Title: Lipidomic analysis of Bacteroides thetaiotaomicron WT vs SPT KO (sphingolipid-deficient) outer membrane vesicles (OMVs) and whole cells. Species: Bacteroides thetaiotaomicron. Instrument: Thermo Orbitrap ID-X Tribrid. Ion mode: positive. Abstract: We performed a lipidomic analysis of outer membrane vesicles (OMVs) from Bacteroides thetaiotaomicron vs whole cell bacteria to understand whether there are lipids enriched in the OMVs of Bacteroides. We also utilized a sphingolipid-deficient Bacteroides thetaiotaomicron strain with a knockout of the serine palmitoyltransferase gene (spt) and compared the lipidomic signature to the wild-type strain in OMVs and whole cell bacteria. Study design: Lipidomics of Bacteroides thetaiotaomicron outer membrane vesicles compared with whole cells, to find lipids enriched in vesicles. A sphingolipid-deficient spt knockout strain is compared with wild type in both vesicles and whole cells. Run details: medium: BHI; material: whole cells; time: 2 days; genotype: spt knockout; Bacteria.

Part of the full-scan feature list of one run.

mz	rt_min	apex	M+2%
223.097	4.01	9.9e4	-
317.115	4.01	5.4e4	-
801.371	4.01	2.4e5	-
579.293	4.01	1.1e5	-
253.180	4.01	8.8e4	-
339.251	4.01	6.1e4	-
746.526	4.01	4.9e4	-
205.086	4.02	1.3e5	-
431.421	4.02	8.5e4	-
658.474	4.02	5.2e4	-
518.180	4.03	1.7e5	-
450.193	4.03	1.5e5	-
456.210	4.03	1.4e5	-
532.196	4.03	6.9e4	-
496.198	4.03	1.0e5	-
765.360	4.03	8.7e4	-
510.214	4.03	8.0e4	-
586.168	4.03	7.4e4	-
255.232	4.03	7.2e4	-
277.237	4.03	6.0e4	-
594.166	4.03	5.4e4	-
580.151	4.03	5.3e4	-
600.183	4.03	4.9e4	-
228.269	4.03	4.8e4	-
440.358	4.04	3.2e5	-
366.285	4.04	2.6e5	-
315.196	4.04	2.5e5	-
371.222	4.04	2.4e5	-
321.263	4.04	1.8e5	-
327.214	4.04	1.7e5	14
305.232	4.04	1.5e5	-
244.227	4.04	9.0e4	-
322.259	4.04	9.0e4	-
266.210	4.04	7.3e4	-
457.291	4.04	7.0e4	-
393.204	4.04	6.4e4	-
380.277	4.04	5.6e4	-
423.332	4.04	5.0e4	-
349.259	4.05	1.3e5	-
338.290	4.05	7.2e4	-
382.317	4.05	7.1e4	-
251.201	4.05	1.5e5	-
844.389	4.05	1.2e5	-
269.248	4.05	1.1e5	-
470.369	4.05	7.0e4	-
514.395	4.05	6.2e4	-
404.337	4.05	5.8e4	-
423.236	4.06	1.4e5	-
301.216	4.06	1.1e5	-
418.280	4.06	9.1e4	-
309.242	4.06	6.7e4	-
323.198	4.06	5.9e4	-
454.219	4.06	5.7e4	-
558.421	4.06	5.1e4	-
318.300	4.07	2.7e5	-
343.132	4.07	2.5e5	-
401.167	4.07	2.0e5	-
405.102	4.07	1.6e5	-
473.089	4.07	1.2e5	-
607.302	4.07	9.8e4	-
487.105	4.07	9.8e4	-
321.150	4.07	9.3e4	-
549.076	4.07	9.1e4	-
437.128	4.07	8.6e4	-
419.118	4.07	8.0e4	-
369.141	4.07	7.9e4	-
429.162	4.07	7.0e4	-
499.099	4.07	6.6e4	-
332.331	4.07	6.6e4	-
555.093	4.07	5.8e4	-
563.091	4.07	5.8e4	-
535.060	4.07	5.7e4	-
428.178	4.07	5.4e4	-
577.048	4.07	5.4e4	-
513.115	4.07	5.2e4	-
591.064	4.07	5.2e4	-
298.347	4.07	2.4e5	-
293.175	4.07	9.4e4	-
310.201	4.07	9.4e4	-
241.264	4.07	8.3e4	-
732.547	4.08	2.3e5	11
315.157	4.08	2.0e5	-
228.196	4.08	1.9e5	-
372.347	4.08	1.2e5	-
253.216	4.08	5.4e4	-
399.109	4.08	5.0e4	-
285.242	4.09	2.6e5	-
320.256	4.09	1.6e5	-
293.209	4.09	9.0e4	-
280.264	4.09	8.1e4	-
267.172	4.09	3.5e5	-
413.230	4.09	1.2e5	-
887.407	4.09	1.0e5	-
302.269	4.10	2.8e5	-
273.185	4.11	2.6e5	-
339.251	4.11	1.7e5	-
313.274	4.11	9.7e4	-
424.327	4.11	7.1e4	-
281.248	4.11	6.4e4	-
299.258	4.11	4.9e4	-
361.222	4.11	1.8e5	-
259.154	4.11	4.8e4	-
360.347	4.12	2.9e5	-
317.157	4.12	2.5e5	-
650.320	4.12	1.3e5	-
403.280	4.12	1.2e5	-
329.317	4.12	9.4e4	-
225.221	4.12	5.5e4	-
327.214	4.12	5.3e4	-
268.264	4.12	5.1e4	-
311.219	4.13	1.2e5	-
385.270	4.13	7.1e4	-
373.190	4.13	6.4e4	-
395.172	4.13	5.7e4	-
382.190	4.13	5.0e4	-
291.253	4.13	1.5e5	-
352.306	4.13	1.1e5	-
413.123	4.13	1.0e5	-
366.285	4.13	7.6e4	-
383.174	4.13	6.8e4	-
410.311	4.13	6.6e4	-
335.279	4.14	2.7e5	-
249.185	4.14	1.7e5	-
391.141	4.14	1.6e5	-
365.124	4.14	8.8e4	-
930.425	4.14	6.7e4	-
353.230	4.14	5.3e4	-
355.179	4.15	1.1e5	-
405.156	4.15	1.0e5	-
454.338	4.15	7.9e4	-
527.262	4.15	6.8e4	-
498.364	4.15	6.5e4	-
396.332	4.15	6.3e4	-
330.300	4.15	6.2e4	-
308.191	4.15	5.7e4	-
453.111	4.15	5.7e4	-
469.277	4.15	1.6e5	-
414.285	4.15	1.2e5	-
475.093	4.15	7.2e4	-
542.390	4.15	5.4e4	-
370.332	4.17	2.8e5	-
307.188	4.17	2.8e5	-
502.337	4.17	2.5e5	-
324.251	4.17	1.7e5	-
327.253	4.17	1.5e5	-
498.400	4.17	1.3e5	-
329.170	4.17	1.2e5	-
367.246	4.17	1.0e5	-
489.109	4.17	5.9e4	-
316.285	4.17	5.7e4	-
467.127	4.17	5.6e4	-
481.110	4.17	4.8e4	-
590.390	4.17	2.0e5	-
546.364	4.17	2.0e5	-
273.206	4.17	1.7e5	-
297.204	4.17	1.2e5	-
470.251	4.17	8.5e4	-
453.369	4.17	8.1e4	-
517.081	4.17	7.9e4	-
814.520	4.17	7.7e4	-
298.238	4.17	7.6e4	-
819.476	4.17	6.9e4	-
437.207	4.17	6.3e4	-
295.188	4.17	6.3e4	-
579.051	4.17	5.5e4	-
693.339	4.18	1.3e5	-
634.416	4.18	1.1e5	-
670.538	4.18	8.2e4	-
343.188	4.18	6.3e4	-
678.442	4.18	5.7e4	-
199.073	4.18	5.4e4	-
369.125	4.19	1.9e5	-
315.193	4.19	1.7e5	-
237.149	4.19	1.1e5	-
790.589	4.20	1.5e5	-
300.290	4.20	8.6e4	-
344.316	4.20	7.5e4	-
358.332	4.21	1.2e5	-
269.248	4.21	6.8e4	-
277.214	4.21	1.0e5	-
443.205	4.21	5.9e4	-
371.222	4.22	9.2e4	-
237.221	4.22	6.8e4	-
345.189	4.22	5.5e4	-
484.267	4.22	5.3e4	-
291.253	4.23	1.4e5	-
329.211	4.23	1.3e5	-
255.232	4.23	7.0e4	-
241.216	4.23	5.7e4	-
401.230	4.23	5.0e4	-
335.279	4.23	2.8e5	-
484.384	4.23	1.6e5	-
352.306	4.23	1.6e5	-
314.305	4.23	1.3e5	-
396.332	4.23	1.2e5	-
379.306	4.23	6.6e4	-
616.463	4.23	5.7e4	-
285.242	4.24	2.0e5	-
440.358	4.24	1.4e5	-
528.411	4.24	1.3e5	-
315.174	4.24	1.0e5	-
736.357	4.24	9.8e4	-
549.076	4.24	9.8e4	-
591.064	4.24	8.2e4	-
572.437	4.24	7.6e4	-
337.156	4.24	6.9e4	-
437.128	4.24	6.7e4	-
555.092	4.24	6.6e4	-
429.369	4.24	6.5e4	-
585.047	4.24	6.4e4	-
363.311	4.24	6.3e4	-
448.244	4.24	5.7e4	-
460.294	4.24	5.6e4	-
335.165	4.25	2.9e5	-
419.118	4.25	2.9e5	-
255.279	4.25	2.2e5	-
383.157	4.25	2.1e5	-
487.105	4.25	1.8e5	-
433.133	4.25	1.8e5	-
501.121	4.25	1.6e5	-
563.091	4.25	1.4e5	-
401.167	4.25	1.4e5	-
443.178	4.25	1.3e5	-
685.288	4.25	1.3e5	-
680.333	4.25	1.3e5	-
451.144	4.25	1.3e5	-
669.323	4.25	1.2e5	-
513.114	4.25	1.2e5	-
330.210	4.25	1.1e5	-
569.108	4.25	9.1e4	-
577.107	4.25	8.4e4	-
753.276	4.25	8.2e4	-
527.130	4.25	8.1e4	-
605.079	4.25	8.0e4	-
410.167	4.25	7.8e4	-
691.305	4.25	7.4e4	-
717.314	4.25	7.3e4	-
433.193	4.25	7.2e4	-
429.289	4.25	7.1e4	-
667.050	4.25	6.5e4	-
599.062	4.25	6.4e4	-
380.337	4.25	6.3e4	-
829.262	4.25	5.7e4	-
487.231	4.25	5.6e4	-
1019.446	4.25	5.3e4	-
647.341	4.25	4.9e4	-
356.280	4.25	1.3e5	-
497.272	4.25	1.1e5	-
425.135	4.25	9.1e4	-
492.317	4.25	6.7e4	-
301.216	4.25	5.6e4	-
268.263	4.26	2.6e5	-
424.363	4.26	1.2e5	-
369.125	4.26	8.8e4	-
532.385	4.27	3.5e5	-
393.309	4.27	3.0e5	-
279.279	4.27	1.9e5	-
664.463	4.27	8.3e4	-
504.320	4.27	6.8e4	-
311.219	4.27	1.6e5	-
353.266	4.27	8.5e4	-
309.204	4.28	2.6e5	-
199.169	4.28	1.5e5	-
287.222	4.28	1.1e5	-
304.248	4.28	7.4e4	-
474.884	4.29	1.1e5	-
414.895	4.30	1.6e5	-
482.883	4.30	1.5e5	-
262.216	4.30	1.4e5	-
675.419	4.30	1.3e5	-
315.159	4.30	1.3e5	-
288.922	4.30	1.0e5	-
485.348	4.30	9.7e4	-
420.912	4.30	8.6e4	-
520.332	4.30	5.7e4	-
331.351	4.31	3.5e5	-
296.921	4.31	2.4e5	-
242.949	4.31	2.2e5	-
400.306	4.31	2.2e5	-
310.936	4.31	2.1e5	-
312.326	4.31	1.9e5	-
352.925	4.31	1.7e5	-
631.393	4.31	1.6e5	-
489.362	4.31	1.5e5	-
284.937	4.31	1.5e5	-
487.185	4.31	1.5e5	-
556.405	4.31	1.2e5	-
434.275	4.31	1.2e5	-
332.213	4.31	1.1e5	-
256.906	4.31	1.0e5	-
708.489	4.31	1.0e5	-
396.347	4.31	9.3e4	-
484.855	4.31	8.9e4	-
460.868	4.31	8.2e4	-
512.380	4.31	8.1e4	-
316.953	4.31	8.1e4	-
290.296	4.31	7.2e4	-
444.332	4.31	3.4e5	-
587.366	4.31	3.3e5	-
565.353	4.31	3.2e5	-
609.379	4.31	3.2e5	-
502.374	4.31	2.2e5	-
779.877	4.31	2.1e5	-
576.411	4.31	1.9e5	-
352.319	4.31	1.7e5	-
653.406	4.31	1.7e5	-
455.243	4.31	1.5e5	-
590.426	4.31	1.5e5	-
458.348	4.31	1.2e5	-
533.388	4.31	1.1e5	-
556.442	4.31	9.0e4	-
383.279	4.31	8.9e4	-
591.217	4.31	7.5e4	-
478.839	4.31	6.0e4	-
440.894	4.31	5.3e4	-
546.400	4.32	2.2e5	-
310.310	4.32	2.0e5	-
620.437	4.32	1.7e5	-
1024.620	4.32	1.5e5	-
312.253	4.32	1.5e5	-
523.230	4.32	1.3e5	-
346.908	4.32	1.1e5	-
428.911	4.32	6.9e4	-
343.211	4.32	5.5e4	-
439.278	4.32	2.9e5	-
980.594	4.32	2.4e5	-
892.542	4.33	3.5e5	-
936.568	4.33	2.2e5	-
477.301	4.33	1.9e5	-
455.790	4.33	7.2e4	-
297.082	4.33	6.7e4	-
297.046	4.33	5.9e4	-
848.516	4.34	3.4e5	-
448.244	4.34	7.5e4	-
541.277	4.34	1.6e5	-
848.631	4.34	9.2e4	-
760.464	4.35	3.4e5	14
716.437	4.35	2.9e5	12
390.285	4.35	1.9e5	-
395.241	4.35	1.4e5	-
324.251	4.35	8.9e4	-
672.411	4.36	2.2e5	14
628.385	4.36	1.6e5	-
339.158	4.36	7.1e4	-
365.167	4.36	5.9e4	-
456.332	4.36	5.2e4	-
584.358	4.36	1.0e5	-
540.332	4.36	7.4e4	-
401.128	4.36	5.3e4	-
484.267	4.38	1.5e5	-
822.394	4.38	6.5e4	-
299.222	4.38	2.4e5	-
527.305	4.38	1.4e5	-
267.229	4.38	7.9e4	-
472.327	4.40	2.2e5	-
428.301	4.40	1.2e5	-
392.314	4.40	1.1e5	-
321.204	4.40	9.8e4	-
281.211	4.40	6.9e4	-
516.353	4.40	2.6e5	-
462.259	4.40	2.2e5	-
520.312	4.40	1.1e5	-
484.241	4.40	8.9e4	-
525.267	4.40	8.6e4	-
478.224	4.40	8.5e4	-
293.209	4.40	6.4e4	-
300.225	4.40	5.7e4	-
608.182	4.40	5.7e4	-
538.245	4.40	4.8e4	-
560.380	4.41	2.5e5	6
604.406	4.41	2.1e5	9
648.432	4.41	1.6e5	8
692.458	4.41	1.1e5	-
546.212	4.41	9.6e4	-
524.230	4.41	7.4e4	-
281.295	4.41	7.4e4	-
560.227	4.41	4.9e4	-
267.195	4.42	6.7e4	-
297.046	4.42	6.7e4	-
736.484	4.42	5.6e4	-
614.199	4.42	5.4e4	-
326.378	4.42	5.1e4	-
355.070	4.42	5.0e4	-
330.264	4.42	1.7e5	-
285.242	4.42	1.4e5	-
297.082	4.42	9.0e4	-
223.064	4.42	7.3e4	-
312.253	4.42	7.0e4	-
307.224	4.42	6.3e4	-
371.101	4.42	6.2e4	-
411.094	4.42	5.0e4	-
389.112	4.42	4.9e4	-
305.295	4.43	5.0e4	-
294.240	4.44	2.9e5	-
353.266	4.44	1.9e5	-
272.258	4.45	2.6e5	-
305.269	4.46	1.3e5	-
498.400	4.46	1.1e5	-
410.348	4.46	1.1e5	-
349.181	4.47	3.4e5	-
